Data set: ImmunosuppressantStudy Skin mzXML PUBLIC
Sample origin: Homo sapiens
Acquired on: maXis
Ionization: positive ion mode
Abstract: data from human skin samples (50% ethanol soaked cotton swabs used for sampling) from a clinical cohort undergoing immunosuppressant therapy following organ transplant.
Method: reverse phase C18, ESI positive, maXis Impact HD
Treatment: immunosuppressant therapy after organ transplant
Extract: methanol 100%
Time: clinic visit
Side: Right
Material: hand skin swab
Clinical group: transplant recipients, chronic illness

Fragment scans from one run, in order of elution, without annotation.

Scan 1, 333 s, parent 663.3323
mz	95.105	125.099	171.081	203.132	211.088	223.130	249.112	253.151	324.253	437.212	438.221	475.233	476.235	663.334
height	922	1723	922	922	995	1141	2597	1335	2185	2549	1044	2839	1359	9999

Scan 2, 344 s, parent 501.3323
mz	151.075	160.985	167.111	188.035	206.045	224.054	249.184	296.294	297.298	341.203	341.353	363.336	364.339	501.332
height	652	815	530	870	5312	543	543	9999	3083	652	870	1454	557	1902

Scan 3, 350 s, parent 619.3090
mz	125.096	213.115	227.127	287.946	291.936	331.957	351.955	455.989	475.995	477.990	499.355	540.006	558.016	619.309
height	1293	955	1686	1095	955	1910	1166	1362	1615	3371	1278	4663	2120	9999

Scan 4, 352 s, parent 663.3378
mz	148.128	177.140	184.073	189.113	223.097	227.132	279.120	381.182	441.224	505.303	543.387	661.321	661.394	663.336
height	701	718	1769	1016	876	735	823	893	823	806	840	963	1051	9999

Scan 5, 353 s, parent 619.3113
mz	203.107	227.129	331.950	381.166	393.972	415.967	455.989	475.995	477.987	499.357	540.005	541.013	558.014	619.310
height	847	1428	1246	864	1096	831	2425	2939	3820	1495	6293	1013	1827	9999

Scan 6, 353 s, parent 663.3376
mz	125.098	127.112	133.088	149.048	184.074	189.110	239.189	247.205	291.016	307.167	409.263	448.276	459.232	663.336
height	1300	881	969	793	1564	925	837	1167	837	793	815	1101	1146	9999

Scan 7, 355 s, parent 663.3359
mz	131.070	133.096	172.127	197.102	211.094	223.135	227.128	237.136	279.205	328.209	463.300	473.285	583.419	663.333
height	900	851	900	949	1119	1509	1752	925	900	876	1144	949	876	9999

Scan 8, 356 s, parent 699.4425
mz	96.049	125.097	145.100	148.988	213.110	215.108	227.128	381.157	511.296	605.427	606.427	697.358	697.423	699.444
height	563	575	659	659	611	695	551	659	707	1054	659	1018	575	9999

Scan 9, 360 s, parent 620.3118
mz	151.076	227.124	269.941	373.963	393.971	414.974	415.970	455.993	475.994	477.985	499.361	540.006	558.019	620.308
height	1805	2575	2440	3210	4850	2174	2509	3044	5185	7191	2910	9999	5251	6322

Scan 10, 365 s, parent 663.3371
mz	107.085	205.121	216.146	227.124	241.152	267.177	340.208	353.174	365.100	371.250	397.219	543.384	661.317	663.338
height	845	867	822	1187	822	913	1073	1096	867	822	1164	1346	867	9999

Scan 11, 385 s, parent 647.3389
mz	101.097	133.084	135.118	177.113	209.116	216.181	227.131	299.147	385.174	460.240	527.401	645.347	645.409	647.341
height	915	1116	1317	1005	1027	848	1005	915	870	870	1428	915	1295	9999

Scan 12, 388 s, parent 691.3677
mz	109.098	217.084	235.098	240.135	247.167	323.145	369.193	409.201	559.414	571.422	573.291	644.201	689.420	691.368
height	689	969	652	763	652	670	745	670	670	689	801	726	1136	9999
